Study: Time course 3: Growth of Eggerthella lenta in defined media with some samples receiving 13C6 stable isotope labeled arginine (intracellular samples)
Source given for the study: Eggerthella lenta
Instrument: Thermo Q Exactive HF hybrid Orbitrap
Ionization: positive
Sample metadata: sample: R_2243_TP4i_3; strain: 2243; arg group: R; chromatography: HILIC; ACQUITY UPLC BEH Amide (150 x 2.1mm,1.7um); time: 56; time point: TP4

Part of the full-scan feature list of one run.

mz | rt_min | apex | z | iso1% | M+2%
196.1614 | 3.06 | 2.1e5 | - | - | -
140.9666 | 3.06 | 4.7e4 | - | - | -
371.3161 | 3.06 | 4.6e4 | - | - | -
146.0966 | 3.07 | 4.3e4 | - | - | -
77.9988 | 3.07 | 4.3e4 | - | - | -
83.0604 | 3.08 | 1.6e5 | - | - | -
99.0136 | 3.08 | 4.4e4 | - | - | -
214.1476 | 3.09 | 3.0e5 | - | - | -
214.9776 | 3.09 | 9.6e4 | - | - | -
213.2074 | 3.09 | 8.5e4 | - | - | -
213.9745 | 3.09 | 5.1e4 | - | - | -
117.9596 | 3.09 | 4.7e4 | - | - | -
77.0389 | 3.10 | 5.9e5 | 1 | 9 | -
114.9564 | 3.10 | 1.5e5 | - | - | -
300.1992 | 3.10 | 1.2e5 | 2 | 34 | -
184.9894 | 3.10 | 8.1e4 | - | - | -
198.1953 | 3.10 | 7.2e4 | - | - | -
599.3904 | 3.10 | 5.3e4 | - | - | -
217.0980 | 3.11 | 7.1e4 | - | - | -
277.8604 | 3.11 | 5.4e4 | - | - | -
210.1848 | 3.11 | 4.5e4 | - | - | -
137.1075 | 3.11 | 4.5e4 | - | - | -
96.9611 | 3.14 | 1.2e5 | - | - | -
224.2008 | 3.15 | 2.4e5 | - | - | -
103.0867 | 3.15 | 2.4e5 | - | - | -
272.1858 | 3.15 | 1.0e5 | - | - | -
198.1957 | 3.15 | 9.2e4 | - | - | -
240.2328 | 3.15 | 8.2e4 | - | - | -
182.9978 | 3.15 | 7.8e4 | - | - | -
143.0897 | 3.15 | 7.1e4 | - | - | -
192.1599 | 3.15 | 5.7e4 | - | - | -
223.0543 | 3.15 | 5.5e4 | - | - | -
182.9407 | 3.15 | 5.2e4 | - | - | -
244.8668 | 3.15 | 5.0e4 | - | - | -
110.5219 | 3.15 | 4.6e4 | - | - | -
140.9665 | 3.15 | 4.4e4 | - | - | -
64.0159 | 3.15 | 4.2e4 | - | - | -
143.1181 | 3.15 | 4.1e4 | - | - | -
230.2475 | 3.15 | 4.1e4 | - | - | -
214.0339 | 3.16 | 2.6e5 | - | - | -
176.0740 | 3.16 | 2.4e5 | - | - | -
214.9722 | 3.16 | 1.3e5 | - | - | -
183.9851 | 3.16 | 1.3e5 | - | - | -
196.1515 | 3.16 | 6.6e4 | - | - | -
404.3005 | 3.16 | 5.5e4 | - | - | -
404.8164 | 3.16 | 4.8e4 | - | - | -
394.3528 | 3.16 | 4.7e4 | - | - | -
138.0976 | 3.18 | 1.6e5 | - | - | -
144.9889 | 3.18 | 7.8e4 | - | - | -
164.1072 | 3.18 | 5.9e4 | - | - | -
206.0668 | 3.18 | 5.0e4 | - | - | -
144.9625 | 3.18 | 4.7e4 | - | - | -
213.9746 | 3.18 | 4.4e4 | - | - | -
214.0672 | 3.19 | 2.3e5 | - | - | -
202.0902 | 3.19 | 1.3e5 | - | - | -
115.9642 | 3.19 | 9.6e4 | - | - | -
233.1218 | 3.19 | 4.9e4 | - | - | -
434.8216 | 3.19 | 4.3e4 | - | - | -
144.9754 | 3.22 | 7.9e4 | - | - | -
74.0940 | 3.22 | 7.5e4 | - | - | -
198.1769 | 3.23 | 3.2e5 | - | - | -
187.1440 | 3.23 | 2.7e5 | - | - | -
196.1615 | 3.23 | 2.6e5 | - | - | -
214.1225 | 3.23 | 8.0e4 | - | - | -
214.0533 | 3.23 | 8.0e4 | - | - | -
94.0653 | 3.23 | 5.8e4 | - | - | -
201.9762 | 3.23 | 5.6e4 | - | - | -
258.8859 | 3.23 | 5.0e4 | - | - | -
99.9693 | 3.23 | 4.9e4 | - | - | -
159.0267 | 3.23 | 4.6e4 | - | - | -
99.0918 | 3.23 | 4.6e4 | - | - | -
139.0887 | 3.24 | 1.1e5 | - | - | -
140.9667 | 3.24 | 4.7e4 | - | - | -
200.0745 | 3.24 | 4.5e4 | - | - | -
214.1512 | 3.25 | 1.5e5 | - | - | -
160.1333 | 3.25 | 1.4e5 | - | - | -
140.1072 | 3.25 | 1.4e5 | - | - | -
181.1335 | 3.25 | 9.1e4 | - | - | -
146.0966 | 3.25 | 4.5e4 | - | - | -
197.1680 | 3.28 | 1.1e5 | - | - | -
237.2323 | 3.28 | 5.2e4 | - | - | -
72.9372 | 3.29 | 5.7e5 | - | - | -
208.1541 | 3.29 | 1.5e5 | - | - | -
138.0979 | 3.29 | 8.6e4 | - | - | -
196.1530 | 3.29 | 7.6e4 | - | - | -
126.1027 | 3.29 | 5.3e4 | - | - | -
77.0390 | 3.30 | 6.1e5 | - | - | -
220.1182 | 3.30 | 5.2e4 | - | - | -
184.1696 | 3.31 | 2.3e5 | - | - | -
214.0586 | 3.31 | 8.7e4 | - | - | -
214.1289 | 3.33 | 5.5e4 | - | - | -
183.9853 | 3.34 | 1.2e5 | - | - | -
245.0962 | 3.34 | 8.5e4 | - | - | -
196.1867 | 3.34 | 8.2e4 | - | - | -
144.9768 | 3.34 | 5.9e4 | - | - | -
183.0013 | 3.34 | 5.8e4 | - | - | -
377.9573 | 3.35 | 9.5e4 | - | - | -
482.8611 | 3.35 | 6.5e4 | - | - | -
239.0065 | 3.35 | 5.2e4 | - | - | -
237.0059 | 3.37 | 6.3e5 | - | - | -
214.0307 | 3.37 | 3.0e5 | - | - | -
196.1795 | 3.37 | 2.2e5 | - | - | -
214.1507 | 3.37 | 1.8e5 | - | - | -
96.9610 | 3.37 | 1.1e5 | - | - | -
214.0603 | 3.37 | 1.1e5 | - | - | -
196.1560 | 3.37 | 1.1e5 | - | - | -
215.1046 | 3.37 | 9.4e4 | - | - | -
226.0124 | 3.37 | 8.3e4 | - | - | -
198.1952 | 3.37 | 7.8e4 | - | - | -
197.0014 | 3.37 | 7.0e4 | - | - | -
142.1591 | 3.37 | 6.7e4 | - | - | -
162.0762 | 3.37 | 6.7e4 | - | - | -
258.2428 | 3.37 | 5.7e4 | - | - | -
218.0912 | 3.37 | 5.0e4 | - | - | -
223.0543 | 3.37 | 4.6e4 | - | - | -
212.1649 | 3.37 | 4.3e4 | - | - | -
110.0602 | 3.37 | 4.1e4 | - | - | -
170.0813 | 3.38 | 2.9e5 | 1 | 10 | -
182.9760 | 3.38 | 1.7e5 | - | - | -
328.1214 | 3.38 | 8.2e4 | - | - | -
219.1122 | 3.38 | 8.0e4 | - | - | -
196.1179 | 3.38 | 5.9e4 | - | - | -
235.0102 | 3.38 | 5.0e4 | - | - | -
217.0979 | 3.39 | 5.1e4 | - | - | -
214.1441 | 3.41 | 1.7e5 | - | - | -
198.1954 | 3.42 | 9.2e4 | - | - | -
214.2114 | 3.44 | 5.7e4 | - | - | -
88.0758 | 3.45 | 5.6e5 | - | - | -
103.1311 | 3.45 | 1.2e5 | - | - | -
200.1643 | 3.45 | 1.1e5 | - | - | -
99.0135 | 3.45 | 5.8e4 | - | - | -
140.9667 | 3.45 | 4.6e4 | - | - | -
355.8767 | 3.45 | 4.3e4 | - | - | -
211.1800 | 3.45 | 4.2e4 | - | - | -
99.9692 | 3.45 | 4.2e4 | - | - | -
214.0562 | 3.46 | 8.1e4 | - | - | -
599.3902 | 3.46 | 5.1e4 | - | - | -
231.1029 | 3.46 | 4.9e4 | - | - | -
300.1990 | 3.46 | 2.8e5 | 2 | 36 | -
196.1528 | 3.46 | 6.9e4 | - | - | -
233.1217 | 3.46 | 5.4e4 | - | - | -
214.1189 | 3.48 | 1.1e5 | - | - | -
182.9697 | 3.48 | 5.3e4 | - | - | -
99.0134 | 3.48 | 5.1e4 | - | - | -
123.0917 | 3.48 | 4.7e4 | - | - | -
140.1435 | 3.51 | 6.0e4 | - | - | -
209.9459 | 3.51 | 5.9e4 | - | - | -
214.2050 | 3.51 | 4.5e4 | - | - | -
72.0809 | 3.53 | 7.4e5 | - | - | -
214.0334 | 3.53 | 2.8e5 | - | - | -
214.9719 | 3.53 | 1.3e5 | - | - | -
213.2128 | 3.53 | 1.3e5 | - | - | -
214.1190 | 3.53 | 8.9e4 | - | - | -
196.1523 | 3.53 | 8.1e4 | - | - | -
405.8241 | 3.53 | 5.3e4 | - | - | -
212.1649 | 3.53 | 5.1e4 | - | - | -
182.9410 | 3.53 | 4.8e4 | - | - | -
244.8669 | 3.53 | 4.6e4 | - | - | -
141.9696 | 3.54 | 4.8e4 | - | - | -
140.9667 | 3.54 | 4.7e4 | - | - | -
99.0137 | 3.55 | 7.1e4 | - | - | -
464.7231 | 3.55 | 4.8e4 | - | - | -
147.9776 | 3.55 | 4.8e4 | - | - | -
196.1202 | 3.56 | 6.8e4 | - | - | -
404.8164 | 3.56 | 5.6e4 | - | - | -
141.9525 | 3.57 | 1.8e5 | - | - | -
223.0543 | 3.57 | 5.0e4 | - | - | -
176.9598 | 3.57 | 4.3e4 | - | - | -
60.0446 | 3.58 | 4.9e5 | - | - | -
197.1683 | 3.58 | 9.6e4 | - | - | -
150.0550 | 3.58 | 6.0e4 | - | - | -
136.0758 | 3.58 | 6.0e4 | - | - | -
99.0554 | 3.58 | 5.8e4 | - | - | -
78.0422 | 3.58 | 4.4e4 | - | - | -
206.0668 | 3.58 | 4.3e4 | - | - | -
88.1121 | 3.59 | 4.0e5 | - | - | -
196.1792 | 3.59 | 2.1e5 | - | - | -
182.9978 | 3.59 | 6.1e4 | - | - | -
196.1522 | 3.59 | 5.8e4 | - | - | -
183.0307 | 3.59 | 4.2e4 | - | - | -
74.0989 | 3.60 | 6.6e4 | - | - | -
137.1075 | 3.61 | 2.1e5 | - | - | -
157.1418 | 3.61 | 8.2e4 | - | - | -
141.9535 | 3.62 | 1.4e5 | - | - | -
214.1266 | 3.62 | 8.0e4 | - | - | -
213.2079 | 3.62 | 7.2e4 | - | - | -
214.9769 | 3.62 | 6.6e4 | - | - | -
277.8602 | 3.62 | 4.3e4 | - | - | -
253.1915 | 3.64 | 1.2e5 | - | - | -
196.1560 | 3.64 | 1.0e5 | - | - | -
214.0569 | 3.64 | 9.7e4 | - | - | -
214.0495 | 3.64 | 6.7e4 | - | - | -
231.1301 | 3.64 | 5.7e4 | - | - | -
183.9845 | 3.65 | 1.0e5 | - | - | -
141.9275 | 3.65 | 5.8e4 | - | - | -
214.1394 | 3.65 | 5.6e4 | - | - | -
214.0599 | 3.66 | 7.0e4 | - | - | -
144.9891 | 3.67 | 6.6e4 | - | - | -
233.1216 | 3.67 | 5.5e4 | - | - | -
138.0915 | 3.68 | 6.9e5 | - | - | -
214.1120 | 3.68 | 1.8e5 | - | - | -
215.1047 | 3.68 | 1.0e5 | - | - | -
224.9884 | 3.68 | 8.6e4 | - | - | -
196.1530 | 3.68 | 7.0e4 | - | - | -
182.9701 | 3.68 | 5.3e4 | - | - | -
77.0389 | 3.69 | 6.2e5 | - | - | -
196.1835 | 3.69 | 1.1e5 | - | - | -
198.1963 | 3.69 | 8.5e4 | - | - | -
196.2220 | 3.69 | 5.8e4 | - | - | -
227.2196 | 3.69 | 5.3e4 | - | - | -
313.1434 | 3.69 | 5.0e4 | - | - | -
218.0911 | 3.69 | 4.4e4 | - | - | -
213.9733 | 3.69 | 4.2e4 | - | - | -
217.0980 | 3.71 | 6.1e4 | - | - | -
183.0010 | 3.71 | 5.3e4 | - | - | -
141.9696 | 3.71 | 5.3e4 | - | - | -
182.9393 | 3.71 | 4.6e4 | - | - | -
112.1122 | 3.72 | 9.5e4 | - | - | -
196.1185 | 3.72 | 7.3e4 | - | - | -
140.9668 | 3.72 | 5.3e4 | - | - | -
230.2475 | 3.72 | 5.0e4 | - | - | -
176.1437 | 3.73 | 5.8e4 | - | - | -
214.0672 | 3.75 | 2.0e5 | - | - | -
359.9103 | 3.75 | 8.5e4 | - | - | -
80.0496 | 3.75 | 4.1e4 | - | - | -
213.9799 | 3.76 | 1.9e5 | - | - | -
255.0062 | 3.76 | 8.5e4 | - | - | -
144.9754 | 3.76 | 6.4e4 | - | - | -
459.8350 | 3.76 | 5.3e4 | - | - | -
182.9978 | 3.76 | 5.3e4 | - | - | -
228.2328 | 3.76 | 5.2e4 | - | - | -
200.0745 | 3.77 | 4.2e4 | - | - | -
214.0535 | 3.79 | 7.4e4 | - | - | -
214.1298 | 3.80 | 6.6e4 | - | - | -
214.1457 | 3.82 | 2.7e5 | - | - | -
214.1157 | 3.82 | 1.6e5 | - | - | -
198.1768 | 3.83 | 3.0e5 | - | - | -
98.0713 | 3.83 | 1.4e5 | - | - | -
141.9527 | 3.83 | 1.4e5 | - | - | -
320.2796 | 3.83 | 6.4e4 | - | - | -
183.0005 | 3.83 | 4.8e4 | - | - | -
143.1180 | 3.83 | 4.7e4 | - | - | -
197.0015 | 3.84 | 4.2e4 | - | - | -
214.0567 | 3.85 | 6.9e4 | - | - | -
432.2384 | 3.85 | 4.9e4 | - | - | -
198.1955 | 3.86 | 9.0e4 | - | - | -
184.9894 | 3.86 | 7.3e4 | - | - | -
140.9666 | 3.86 | 4.2e4 | - | - | -
142.0039 | 3.87 | 1.7e5 | - | - | -
215.1050 | 3.87 | 1.0e5 | - | - | -
183.9849 | 3.87 | 8.8e4 | - | - | -
214.1238 | 3.87 | 8.3e4 | - | - | -
233.1218 | 3.87 | 5.4e4 | - | - | -
246.2427 | 3.87 | 4.6e4 | - | - | -
72.0808 | 3.88 | 6.8e5 | - | - | -
197.1674 | 3.88 | 9.7e4 | - | - | -
144.9752 | 3.88 | 5.5e4 | - | - | -
257.1317 | 3.88 | 4.2e4 | - | - | -
60.0446 | 3.89 | 4.7e5 | - | - | -
243.2075 | 3.89 | 1.1e5 | - | - | -
141.9891 | 3.89 | 5.5e4 | - | - | -
331.9155 | 3.90 | 9.2e4 | - | - | -
87.0999 | 3.90 | 7.7e4 | - | - | -
214.1197 | 3.90 | 6.9e4 | - | - | -
92.0370 | 3.92 | 6.2e5 | - | - | -
196.0969 | 3.92 | 5.7e4 | - | - | -
449.8144 | 3.92 | 5.0e4 | - | - | -
196.1207 | 3.93 | 7.6e4 | - | - | -
234.1152 | 3.93 | 6.9e4 | - | - | -
214.1372 | 3.93 | 5.4e4 | - | - | -
196.2223 | 3.93 | 5.2e4 | - | - | -
154.0863 | 3.93 | 4.5e4 | - | - | -
77.0389 | 3.94 | 6.1e5 | - | - | -
214.0319 | 3.94 | 2.9e5 | - | - | -
182.1538 | 3.94 | 7.0e4 | - | - | -
74.0939 | 3.94 | 6.8e4 | - | - | -
192.1019 | 3.95 | 2.2e5 | - | - | -
197.1680 | 3.95 | 1.0e5 | - | - | -
196.1868 | 3.95 | 7.8e4 | - | - | -
210.1848 | 3.95 | 4.3e4 | - | - | -
96.9610 | 3.96 | 1.2e5 | - | - | -
196.1521 | 3.96 | 8.4e4 | - | - | -
304.2846 | 3.97 | 4.8e4 | - | - | -
140.1071 | 3.98 | 5.6e5 | - | - | -
214.1447 | 3.98 | 2.5e5 | - | - | -
214.9773 | 3.98 | 9.6e4 | - | - | -
441.7884 | 3.98 | 7.6e4 | - | - | -
218.0911 | 3.98 | 4.4e4 | - | - | -
194.1585 | 3.98 | 4.2e4 | - | - | -
144.9762 | 3.98 | 4.2e4 | - | - | -
74.0981 | 3.99 | 1.8e5 | - | - | -
184.9894 | 3.99 | 7.1e4 | - | - | -
74.0999 | 3.99 | 4.9e4 | - | - | -
184.1336 | 3.99 | 4.6e4 | - | - | -
214.0300 | 4.00 | 2.4e5 | - | - | -
141.1105 | 4.01 | 5.0e4 | - | - | -
214.1483 | 4.02 | 2.9e5 | - | - | -
214.1121 | 4.02 | 2.1e5 | - | - | -
196.1887 | 4.02 | 4.8e4 | - | - | -
153.1024 | 4.02 | 4.4e4 | - | - | -
77.0389 | 4.03 | 6.1e5 | - | - | -
214.0636 | 4.03 | 1.3e5 | - | - | -
215.1048 | 4.03 | 1.0e5 | - | - | -
214.1224 | 4.03 | 7.0e4 | - | - | -
338.3419 | 4.03 | 6.3e4 | - | - | -
400.8220 | 4.03 | 4.4e4 | - | - | -
436.8190 | 4.03 | 4.3e4 | - | - | -
190.1435 | 4.04 | 1.5e5 | - | - | -
278.1857 | 4.04 | 9.1e4 | - | - | -
100.0393 | 4.04 | 4.8e4 | - | - | -
61.0398 | 4.07 | 4.0e5 | - | - | -
141.9523 | 4.07 | 1.7e5 | - | - | -
166.0977 | 4.07 | 1.4e5 | - | - | -
197.1681 | 4.07 | 9.1e4 | - | - | -
214.1191 | 4.07 | 9.1e4 | - | - | -
141.9902 | 4.07 | 5.1e4 | - | - | -
214.1089 | 4.08 | 4.3e5 | - | - | -
214.0671 | 4.08 | 2.3e5 | - | - | -
158.0240 | 4.08 | 1.2e5 | - | - | -
196.1869 | 4.08 | 1.0e5 | - | - | -
196.1559 | 4.08 | 9.6e4 | - | - | -
115.9642 | 4.08 | 8.0e4 | - | - | -
183.0014 | 4.08 | 6.1e4 | - | - | -
99.0138 | 4.08 | 5.6e4 | - | - | -
196.2201 | 4.09 | 7.4e4 | - | - | -
238.2273 | 4.09 | 4.6e4 | - | - | -
442.2898 | 4.09 | 4.4e4 | - | - | -
60.0446 | 4.10 | 5.4e5 | - | - | -
162.0585 | 4.10 | 2.4e5 | - | - | -
114.1279 | 4.10 | 1.7e5 | - | - | -
144.9889 | 4.10 | 7.4e4 | - | - | -
183.0308 | 4.10 | 4.7e4 | - | - | -
196.1805 | 4.11 | 2.2e5 | - | - | -
215.1050 | 4.11 | 1.0e5 | - | - | -
198.1960 | 4.11 | 8.7e4 | - | - | -
214.0603 | 4.11 | 8.4e4 | - | - | -
227.2196 | 4.11 | 4.4e4 | - | - | -
182.9775 | 4.12 | 1.5e5 | - | - | -
260.2588 | 4.12 | 9.1e4 | - | - | -
213.2088 | 4.13 | 8.3e4 | - | - | -
135.1018 | 4.13 | 4.3e4 | - | - | -
277.8602 | 4.13 | 4.1e4 | - | - | -
141.9535 | 4.16 | 1.7e5 | - | - | -
115.9641 | 4.16 | 7.9e4 | - | - | -
140.9667 | 4.16 | 7.0e4 | - | - | -
231.1029 | 4.16 | 5.7e4 | - | - | -
213.9679 | 4.16 | 4.8e4 | - | - | -
158.0197 | 4.16 | 4.3e4 | - | - | -
196.1614 | 4.17 | 2.2e5 | - | - | -
158.0241 | 4.17 | 1.0e5 | - | - | -
197.1682 | 4.17 | 9.2e4 | - | - | -
214.1442 | 4.18 | 1.8e5 | - | - | -
141.9281 | 4.18 | 5.7e4 | - | - | -
215.0355 | 4.18 | 4.1e4 | - | - | -
198.1768 | 4.19 | 3.0e5 | - | - | -
214.1518 | 4.19 | 1.0e5 | - | - | -
136.0216 | 4.19 | 7.0e4 | - | - | -
76.0394 | 4.19 | 6.5e4 | - | - | -
144.9884 | 4.19 | 6.4e4 | - | - | -
214.0490 | 4.19 | 6.3e4 | - | - | -
84.0445 | 4.19 | 5.3e4 | - | - | -
176.1438 | 4.19 | 5.0e4 | - | - | -
147.0765 | 4.20 | 4.7e5 | - | - | -
242.0228 | 4.20 | 8.8e4 | - | - | -
214.1262 | 4.20 | 6.3e4 | - | - | -
99.0137 | 4.20 | 5.6e4 | - | - | -
213.9738 | 4.20 | 5.0e4 | - | - | -
60.0576 | 4.20 | 4.6e4 | - | - | -
74.0990 | 4.22 | 1.2e5 | - | - | -
214.2042 | 4.22 | 4.7e4 | - | - | -
74.1084 | 4.23 | 5.2e4 | - | - | -
216.9060 | 4.24 | 4.7e4 | - | - | -
214.1121 | 4.26 | 1.9e5 | - | - | -
195.1234 | 4.26 | 1.2e5 | - | - | -
226.0125 | 4.26 | 8.2e4 | - | - | -
183.0321 | 4.26 | 5.0e4 | - | - | -
258.8860 | 4.26 | 4.8e4 | - | - | -
404.8163 | 4.26 | 4.5e4 | - | - | -
331.2052 | 4.27 | 6.1e5 | 1 | 19 | -
144.1021 | 4.27 | 5.3e5 | - | - | -
187.1267 | 4.27 | 2.1e5 | 1 | 15 | -
215.1041 | 4.27 | 1.0e5 | - | - | -
196.1523 | 4.27 | 9.2e4 | - | - | -
182.9714 | 4.27 | 8.2e4 | - | - | -
214.0603 | 4.27 | 8.0e4 | - | - | -
212.1648 | 4.27 | 6.4e4 | - | - | -
144.9884 | 4.27 | 6.4e4 | - | - | -
141.9526 | 4.28 | 1.9e5 | - | - | -
198.1950 | 4.28 | 9.0e4 | - | - | -
214.1225 | 4.28 | 7.2e4 | - | - | -
141.9694 | 4.28 | 7.0e4 | - | - | -
300.2021 | 4.28 | 6.1e4 | - | - | -
213.9764 | 4.28 | 4.8e4 | - | - | -
154.1228 | 4.28 | 4.7e4 | - | - | -
214.0671 | 4.29 | 2.3e5 | - | - | -
394.3525 | 4.29 | 5.0e4 | - | - | -
218.0911 | 4.29 | 4.6e4 | - | - | -
176.1286 | 4.29 | 4.4e4 | - | - | -
69.0449 | 4.31 | 5.1e4 | - | - | -
142.0039 | 4.32 | 1.7e5 | - | - | -
